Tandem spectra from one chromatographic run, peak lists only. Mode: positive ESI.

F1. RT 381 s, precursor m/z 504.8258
**Intense [> 40 %]** 89.058, 121.064, 177.108, 247.211, 291.229, 496.316, 504.822
**Moderate [10–40 %]** 87.041, 133.086, 144.076, 171.141, 232.128, 433.239, 433.742

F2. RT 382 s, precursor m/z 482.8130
**Intense [> 40 %]** 89.057, 117.072, 121.064, 127.147, 133.085, 163.146, 210.137, 305.174, 309.288, 411.746, 474.308, 480.271
**Moderate [10–40 %]** 251.173, 309.014

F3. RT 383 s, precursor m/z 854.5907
**Intense [> 40 %]** 854.585
**Moderate [10–40 %]** 85.103, 89.061, 131.066, 133.082, 177.116, 247.181, 247.208, 611.355, 773.428, 851.484, 851.564
**Faint [≤ 10 %]** 208.152, 774.419

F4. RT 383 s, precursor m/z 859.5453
**Intense [> 40 %]** 859.542
**Faint [≤ 10 %]** 133.085, 265.168, 291.228, 449.969, 538.384, 567.300, 773.452, 855.430, 855.540, 855.588, 856.588, 857.549, 857.593

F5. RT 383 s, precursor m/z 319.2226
**Intense [> 40 %]** 319.221
**Faint [≤ 10 %]** 135.114, 149.026, 162.042, 236.144, 258.119

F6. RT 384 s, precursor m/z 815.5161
**Intense [> 40 %]** 815.514
**Faint [≤ 10 %]** 89.061, 133.086, 184.070, 199.090, 271.152, 287.145, 347.167, 480.247, 729.392, 811.409, 811.566, 812.411, 812.550

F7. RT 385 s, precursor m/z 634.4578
**Intense [> 40 %]** 319.222, 634.453
**Moderate [10–40 %]** 89.058, 103.040, 133.083, 177.110, 247.203, 291.230, 337.234, 341.198, 353.201, 617.424, 631.428, 632.447

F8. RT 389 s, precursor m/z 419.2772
**Intense [> 40 %]** 419.275
**Faint [≤ 10 %]** 103.047, 104.069, 149.130, 174.092, 186.068, 188.098, 229.121, 230.010, 270.098, 293.136, 317.130, 333.157, 412.070

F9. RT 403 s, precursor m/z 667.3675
**Intense [> 40 %]** 667.364
**Moderate [10–40 %]** 133.085, 166.089, 487.302, 547.323, 606.377, 608.350, 663.473, 664.473, 665.389, 665.465
**Faint [≤ 10 %]** 325.271, 545.362, 607.358

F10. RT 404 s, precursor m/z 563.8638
**Intense [> 40 %]** 560.882, 563.860
**Moderate [10–40 %]** 89.061, 133.084, 144.077, 155.103, 177.113, 221.133, 232.143, 243.150, 480.378, 554.363, 561.388, 562.328

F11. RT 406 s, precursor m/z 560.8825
**Intense [> 40 %]** 89.059, 177.110, 254.141, 276.161, 279.715, 439.307, 552.365, 552.877, 560.888
**Moderate [10–40 %]** 221.135, 243.157, 279.201, 548.352, 549.892

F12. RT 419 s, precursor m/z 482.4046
**Intense [> 40 %]** 465.377
**Moderate [10–40 %]** 89.058, 133.085, 177.109, 283.176, 466.379, 482.406
**Faint [≤ 10 %]** 271.266, 467.368

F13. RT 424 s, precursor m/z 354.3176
**Intense [> 40 %]** 331.304
**Moderate [10–40 %]** 118.072, 128.091, 186.003, 195.011, 294.104, 332.312
**Faint [≤ 10 %]** 79.002, 95.081, 117.071, 173.136, 185.027, 202.872, 254.296

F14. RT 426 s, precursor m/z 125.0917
**Intense [> 40 %]** 83.058

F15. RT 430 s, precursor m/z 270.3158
**Intense [> 40 %]** 270.315
**Faint [≤ 10 %]** 163.119

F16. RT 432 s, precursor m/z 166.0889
**Intense [> 40 %]** 124.086
**Moderate [10–40 %]** 84.046
**Faint [≤ 10 %]** 83.060, 124.060, 125.063, 148.089

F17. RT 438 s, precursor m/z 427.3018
**Intense [> 40 %]** 427.303
**Moderate [10–40 %]** 166.082
**Faint [≤ 10 %]** 103.050, 111.115, 120.079, 133.085, 167.900, 174.845, 203.145, 294.261, 303.287, 402.081, 424.862, 425.309

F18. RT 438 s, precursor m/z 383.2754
**Intense [> 40 %]** 383.274
**Faint [≤ 10 %]** 87.045, 97.099, 104.044, 243.143, 281.126, 338.080, 338.332, 381.328

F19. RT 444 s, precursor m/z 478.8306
**Intense [> 40 %]** 89.059, 210.115, 283.263
**Moderate [10–40 %]** 133.087, 144.075, 166.093, 177.114, 188.107, 214.135, 284.267, 337.248, 362.216
**Faint [≤ 10 %]** 117.090, 230.148

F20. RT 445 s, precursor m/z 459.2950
**Intense [> 40 %]** 459.290
**Moderate [10–40 %]** 89.062, 133.081, 283.265, 457.352
**Faint [≤ 10 %]** 102.068, 166.099, 239.143, 239.236, 282.245, 351.168, 413.249, 437.228, 443.355

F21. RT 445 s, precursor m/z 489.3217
**Intense [> 40 %]** 489.319
**Moderate [10–40 %]** 133.086, 188.102
**Faint [≤ 10 %]** 89.061, 232.128, 254.146, 373.215, 373.701, 381.268, 478.325, 478.837, 481.266, 486.838, 487.325

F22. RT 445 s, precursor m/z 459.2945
**Intense [> 40 %]** 457.351, 459.295
**Moderate [10–40 %]** 89.061, 133.087, 283.263, 377.208
**Faint [≤ 10 %]** 110.031, 125.126, 165.166, 171.788, 177.109, 313.310, 362.209, 417.830

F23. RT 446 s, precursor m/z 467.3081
**Intense [> 40 %]** 467.310
**Faint [≤ 10 %]** 89.060, 97.102, 117.091, 133.085, 144.072, 155.098, 166.091, 177.112, 188.103, 199.130, 351.202, 456.318, 456.825

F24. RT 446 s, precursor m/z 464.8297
**Intense [> 40 %]** 89.058, 177.113, 351.201, 456.322
**Moderate [10–40 %]** 85.100, 99.078, 133.084, 166.093, 211.123, 299.284, 315.251, 340.721, 456.828, 464.833

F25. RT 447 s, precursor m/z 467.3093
**Intense [> 40 %]** 467.310
**Moderate [10–40 %]** 144.084, 159.090, 205.102, 351.199
**Faint [≤ 10 %]** 85.097, 89.061, 158.933, 166.089, 188.074, 210.115, 219.122, 243.165, 465.313

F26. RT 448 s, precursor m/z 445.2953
**Intense [> 40 %]** 445.296
**Moderate [10–40 %]** 443.329
**Faint [≤ 10 %]** 89.057, 102.064, 133.084, 146.094, 155.098, 166.088, 177.105, 246.174, 254.141, 265.260, 283.262, 397.853

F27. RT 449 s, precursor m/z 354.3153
**Intense [> 40 %]** 331.303, 354.319
**Moderate [10–40 %]** 77.005, 313.290, 332.305
**Faint [≤ 10 %]** 87.026, 89.043, 93.036, 97.012, 117.072, 131.097, 139.149, 225.209, 292.214

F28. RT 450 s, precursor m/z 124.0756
**Intense [> 40 %]** 107.058

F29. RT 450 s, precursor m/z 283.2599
**Intense [> 40 %]** 283.264
**Moderate [10–40 %]** 89.062
**Faint [≤ 10 %]** 88.075, 123.117, 177.107, 210.887, 222.086, 235.876, 243.254, 249.911, 262.964, 264.231, 266.253

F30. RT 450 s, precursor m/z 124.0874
**Intense [> 40 %]** 124.086
**Faint [≤ 10 %]** 119.971

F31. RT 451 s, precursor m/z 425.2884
**Intense [> 40 %]** 425.291
**Faint [≤ 10 %]** 124.118, 130.053, 133.086, 195.123, 204.039, 284.261, 284.822, 318.022, 377.204, 381.324, 384.733, 423.281, 423.316

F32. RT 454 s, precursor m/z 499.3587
**Intense [> 40 %]** 499.364
**Faint [≤ 10 %]** 117.088, 161.092, 168.036, 184.055, 239.150, 295.270, 297.282, 336.254, 404.738, 453.165, 458.355, 459.422, 497.340

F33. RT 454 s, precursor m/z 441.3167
**Intense [> 40 %]** 441.316
**Moderate [10–40 %]** 438.288
**Faint [≤ 10 %]** 91.054, 101.069, 137.044, 211.113, 261.266, 302.981, 319.038, 335.330, 347.335, 383.318, 393.205, 439.277

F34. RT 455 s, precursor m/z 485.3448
**Intense [> 40 %]** 485.343
**Faint [≤ 10 %]** 123.117, 161.058, 171.083, 238.099, 243.850, 248.862, 327.221, 336.317, 380.889, 427.341, 460.236, 470.324, 483.022

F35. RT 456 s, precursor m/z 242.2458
**Intense [> 40 %]** 83.084, 85.100, 161.077

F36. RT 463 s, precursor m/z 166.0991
**Intense [> 40 %]** 124.086, 166.097
**Faint [≤ 10 %]** 96.047, 107.061, 125.067, 125.090, 137.104, 144.982

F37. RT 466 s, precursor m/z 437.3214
**Intense [> 40 %]** 98.982
**Moderate [10–40 %]** 247.029, 437.325
**Faint [≤ 10 %]** 85.103, 114.135, 116.997, 178.093, 180.958, 223.111, 267.171, 277.212, 310.151, 322.865, 337.126

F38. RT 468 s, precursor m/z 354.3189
**Intense [> 40 %]** 313.285, 331.303, 354.319
**Moderate [10–40 %]** 77.005, 89.041, 131.087, 332.305, 349.321
**Faint [≤ 10 %]** 97.097, 124.083, 149.087, 221.142, 253.300, 315.303

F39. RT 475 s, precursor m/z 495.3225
**Intense [> 40 %]** 495.323
**Moderate [10–40 %]** 89.059, 311.294, 312.296
**Faint [≤ 10 %]** 98.982, 124.081, 133.088, 137.134, 155.097, 166.100, 177.112, 313.303, 353.231, 417.084

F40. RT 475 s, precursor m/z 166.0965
**Intense [> 40 %]** 124.084, 166.096
**Faint [≤ 10 %]** 125.095, 149.065

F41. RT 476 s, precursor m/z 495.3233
**Intense [> 40 %]** 495.323
**Moderate [10–40 %]** 311.293, 312.299
**Faint [≤ 10 %]** 80.055, 89.059, 98.983, 112.120, 133.082, 166.078, 177.112, 221.132, 267.268, 356.348, 493.349

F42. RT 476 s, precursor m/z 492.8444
**Intense [> 40 %]** 311.294
**Moderate [10–40 %]** 312.296
**Faint [≤ 10 %]** 81.070, 83.081, 90.061, 111.070, 124.998, 156.062, 161.135, 177.113, 267.266, 373.350, 375.205, 483.331

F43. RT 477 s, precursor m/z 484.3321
**Intense [> 40 %]** 311.292
**Moderate [10–40 %]** 166.093, 229.146, 312.292, 377.217
**Faint [≤ 10 %]** 89.059, 97.100, 171.016, 183.083, 247.205, 267.261, 423.398, 461.051, 481.258

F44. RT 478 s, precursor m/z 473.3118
**Intense [> 40 %]** 473.314
**Moderate [10–40 %]** 133.085, 311.291, 471.331
**Faint [≤ 10 %]** 117.094, 211.028, 228.906, 234.995, 302.066, 312.295, 329.153, 332.308, 454.294, 471.359

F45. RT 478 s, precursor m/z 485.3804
**Intense [> 40 %]** 485.377
**Moderate [10–40 %]** 133.082, 311.294, 483.339
**Faint [≤ 10 %]** 81.069, 97.101, 169.099, 171.008, 171.113, 187.108, 210.121, 283.264, 357.286, 395.264

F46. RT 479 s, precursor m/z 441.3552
**Intense [> 40 %]** 441.353
**Moderate [10–40 %]** 311.298
**Faint [≤ 10 %]** 87.045, 97.101, 149.079, 227.240, 267.256, 313.299, 343.097, 423.268, 425.310, 438.502, 439.339, 439.443

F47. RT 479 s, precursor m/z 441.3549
**Intense [> 40 %]** 441.355
**Moderate [10–40 %]** 311.294
**Faint [≤ 10 %]** 81.069, 100.986, 109.102, 133.083, 177.115, 184.870, 267.260, 312.296, 422.393, 438.501, 439.350, 439.506

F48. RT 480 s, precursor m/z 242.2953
**Intense [> 40 %]** 99.116, 145.083

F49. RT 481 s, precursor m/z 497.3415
**Intense [> 40 %]** 497.345
**Faint [≤ 10 %]** 98.986, 218.149, 223.121, 310.829, 311.279, 317.031, 325.227, 437.226, 457.335, 494.402, 494.556, 495.340, 495.570

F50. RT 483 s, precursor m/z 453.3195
**Intense [> 40 %]** 453.316
**Faint [≤ 10 %]** 95.087, 196.957, 247.941, 269.187, 293.126, 312.295, 318.807, 449.812

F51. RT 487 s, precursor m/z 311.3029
**Intense [> 40 %]** 81.071, 87.079, 88.069, 111.116, 122.073, 181.103, 186.063, 215.880, 226.032, 272.880, 309.136, 309.284

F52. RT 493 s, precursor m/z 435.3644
**Intense [> 40 %]** 98.983
**Moderate [10–40 %]** 311.290, 312.298
**Faint [≤ 10 %]** 433.297

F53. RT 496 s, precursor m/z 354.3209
**Intense [> 40 %]** 313.293, 331.302
**Moderate [10–40 %]** 127.092, 131.087, 332.305, 333.313, 354.318
**Faint [≤ 10 %]** 75.026, 79.025, 117.076, 129.072, 136.086, 189.178, 210.218

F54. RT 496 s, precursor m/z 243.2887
**Intense [> 40 %]** 243.287
**Moderate [10–40 %]** 81.043, 85.098, 95.084, 119.056, 123.079, 150.068, 226.111

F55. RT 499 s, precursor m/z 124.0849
**Intense [> 40 %]** 124.086
**Faint [≤ 10 %]** 83.060, 84.045

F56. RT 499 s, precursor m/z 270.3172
**Intense [> 40 %]** 139.052, 161.075, 183.168, 227.154, 229.957, 230.139, 237.134, 254.064

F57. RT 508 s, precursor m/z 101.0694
**Intense [> 40 %]** 101.070
**Faint [≤ 10 %]** 100.070

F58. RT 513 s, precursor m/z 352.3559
**Intense [> 40 %]** 352.356
**Moderate [10–40 %]** 99.115, 312.321
**Faint [≤ 10 %]** 143.079, 168.918, 175.122, 197.117, 211.927, 275.968, 280.190, 304.115, 308.125, 349.862, 350.344

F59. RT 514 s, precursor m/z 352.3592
**Intense [> 40 %]** 352.354
**Faint [≤ 10 %]** 81.072, 83.072, 137.058, 147.082, 152.006, 235.117, 311.676, 327.191, 333.825, 350.303

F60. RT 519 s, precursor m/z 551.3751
**Intense [> 40 %]** 101.060, 190.900, 297.257, 299.309, 300.304, 313.282, 329.254
**Moderate [10–40 %]** 99.080, 210.793, 219.120, 240.888, 385.744, 475.259, 536.499

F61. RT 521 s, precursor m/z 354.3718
**Intense [> 40 %]** 354.369
**Moderate [10–40 %]** 207.084, 270.165, 284.297
**Faint [≤ 10 %]** 152.004, 227.116, 233.118, 267.265, 269.869, 285.296, 321.314, 338.234, 338.343

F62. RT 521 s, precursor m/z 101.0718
**Intense [> 40 %]** 101.069
**Faint [≤ 10 %]** 98.984

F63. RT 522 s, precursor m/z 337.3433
**Intense [> 40 %]** 337.346
**Moderate [10–40 %]** 82.071, 97.102, 109.100, 123.057, 135.115, 149.070, 163.141, 240.906, 268.262, 308.152, 310.900, 322.310, 335.255

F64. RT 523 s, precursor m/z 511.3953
**Intense [> 40 %]** 511.396
**Moderate [10–40 %]** 256.261, 508.548, 508.580, 509.549
**Faint [≤ 10 %]** 84.082, 143.079, 152.008, 175.127, 179.010, 200.131, 377.266, 492.322, 509.506

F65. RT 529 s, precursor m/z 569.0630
**Intense [> 40 %]** 186.123, 190.899, 233.173, 282.280, 310.312
**Moderate [10–40 %]** 174.044, 184.076, 212.036, 215.143, 285.297, 363.891, 371.243, 486.191, 549.794

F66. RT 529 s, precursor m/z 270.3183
**Intense [> 40 %]** 270.315
**Faint [≤ 10 %]** 232.130, 251.001

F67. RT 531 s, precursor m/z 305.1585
**Intense [> 40 %]** 305.155
**Faint [≤ 10 %]** 184.877, 263.120, 275.061

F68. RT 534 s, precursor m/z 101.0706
**Intense [> 40 %]** 101.069
**Moderate [10–40 %]** 100.076

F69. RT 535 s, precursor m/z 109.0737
**Intense [> 40 %]** 109.075
**Moderate [10–40 %]** 108.050

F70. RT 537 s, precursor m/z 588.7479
**Intense [> 40 %]** 81.031, 175.123, 197.124, 209.911, 214.129, 215.141, 289.322, 332.234, 384.768, 568.749, 585.181, 585.468, 586.049, 586.475

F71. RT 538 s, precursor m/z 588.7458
**Intense [> 40 %]** 81.031, 117.089, 305.873, 310.314
**Moderate [10–40 %]** 151.069, 166.129, 229.220, 253.065, 383.260, 411.971, 429.228, 467.298, 585.469, 586.480

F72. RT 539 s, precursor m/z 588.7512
**Intense [> 40 %]** 81.030, 175.130, 215.143, 235.175, 244.152, 247.829, 270.708, 273.182, 291.218, 406.660, 409.767, 423.662, 531.244, 585.434

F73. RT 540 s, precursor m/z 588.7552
**Intense [> 40 %]** 117.095, 215.142, 291.217, 331.213, 586.052
**Moderate [10–40 %]** 143.141, 152.077, 195.018, 247.831, 363.925, 384.751, 467.802, 529.473, 585.529

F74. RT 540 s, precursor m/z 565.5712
**Intense [> 40 %]** 282.279, 310.312
**Moderate [10–40 %]** 117.090, 157.121, 175.130, 207.933, 281.302, 283.277, 299.304, 309.328, 311.316, 327.340, 563.377
**Faint [≤ 10 %]** 452.852

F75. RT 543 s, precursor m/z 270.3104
**Intense [> 40 %]** 85.100, 123.113, 124.089, 158.065, 158.155, 162.067, 229.133, 251.127, 268.265

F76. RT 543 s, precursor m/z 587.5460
**Intense [> 40 %]** 587.553
**Moderate [10–40 %]** 117.091, 283.208, 409.264, 585.467
**Faint [≤ 10 %]** 108.082, 146.909, 166.133, 273.191, 286.876, 291.219, 438.264, 583.392, 585.342

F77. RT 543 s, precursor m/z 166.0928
**Intense [> 40 %]** 124.085, 166.095
**Faint [≤ 10 %]** 83.060, 84.046, 95.085, 107.059, 123.074, 125.074, 148.083, 149.069, 149.087

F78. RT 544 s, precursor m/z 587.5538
**Intense [> 40 %]** 587.551
**Moderate [10–40 %]** 175.130
**Faint [≤ 10 %]** 117.094, 128.092, 244.169, 273.268, 447.296, 487.308, 531.251, 558.010, 584.437, 585.379, 585.471, 586.039

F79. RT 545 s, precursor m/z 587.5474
**Intense [> 40 %]** 587.552
**Moderate [10–40 %]** 175.136
**Faint [≤ 10 %]** 80.951, 157.118, 186.129, 233.164, 244.165, 291.209, 410.282, 438.764, 531.239, 558.016, 568.331, 585.919

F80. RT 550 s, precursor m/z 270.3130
**Intense [> 40 %]** 270.314
**Faint [≤ 10 %]** 87.054, 172.117, 214.119, 228.128, 230.137, 230.249

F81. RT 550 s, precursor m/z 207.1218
**Intense [> 40 %]** 165.113, 207.122
**Moderate [10–40 %]** 83.059, 148.085, 166.095
**Faint [≤ 10 %]** 149.060, 150.069, 164.103, 165.069, 167.090

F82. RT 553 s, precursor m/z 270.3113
**Intense [> 40 %]** 270.314
**Faint [≤ 10 %]** 99.115, 193.149, 223.971, 227.146, 230.137, 251.943, 259.029, 261.980

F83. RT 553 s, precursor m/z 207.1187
**Intense [> 40 %]** 124.087, 148.085, 165.114
**Moderate [10–40 %]** 83.061, 149.056, 150.065, 164.101, 166.096, 166.122
**Faint [≤ 10 %]** 147.072, 148.050, 149.091, 167.101, 168.077

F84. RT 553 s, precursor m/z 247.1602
**Intense [> 40 %]** 124.086
**Moderate [10–40 %]** 148.089
**Faint [≤ 10 %]** 80.950, 164.055, 165.116, 187.096, 188.090, 202.124, 230.140

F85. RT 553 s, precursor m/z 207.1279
**Intense [> 40 %]** 165.111
**Moderate [10–40 %]** 166.098, 166.117
**Faint [≤ 10 %]** 83.061, 84.042, 123.053, 124.085, 147.092, 150.065, 164.103, 181.116, 188.111

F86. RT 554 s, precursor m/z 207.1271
**Intense [> 40 %]** 165.111, 207.124
**Moderate [10–40 %]** 148.084, 166.096
**Faint [≤ 10 %]** 83.060, 124.086, 149.084, 152.111, 162.054, 164.979, 168.076

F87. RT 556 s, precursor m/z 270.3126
**Intense [> 40 %]** 270.312
**Faint [≤ 10 %]** 86.105, 109.966, 148.087, 165.161, 181.079, 207.934, 208.055, 212.100, 227.092, 230.135, 231.121

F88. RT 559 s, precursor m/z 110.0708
**Intense [> 40 %]** 110.071
**Faint [≤ 10 %]** 82.068

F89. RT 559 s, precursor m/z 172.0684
**Intense [> 40 %]** 130.059, 172.071
**Moderate [10–40 %]** 153.128
**Faint [≤ 10 %]** 129.061, 131.042

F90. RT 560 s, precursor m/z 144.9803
**Intense [> 40 %]** 104.045, 121.964, 144.981
**Moderate [10–40 %]** 85.039, 103.045
**Faint [≤ 10 %]** 87.018, 103.085, 131.959

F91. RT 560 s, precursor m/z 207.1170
**Intense [> 40 %]** 165.112
**Moderate [10–40 %]** 148.087, 150.067, 166.100
**Faint [≤ 10 %]** 83.058, 86.870, 107.060, 123.043, 124.086, 125.079, 149.089, 150.997, 165.084, 167.099

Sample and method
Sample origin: Homo sapiens
Mass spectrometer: maXis
Study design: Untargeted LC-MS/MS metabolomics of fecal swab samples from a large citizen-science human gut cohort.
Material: feces
Extract: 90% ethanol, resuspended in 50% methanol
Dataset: AmericanGut3K dataset
MassIVE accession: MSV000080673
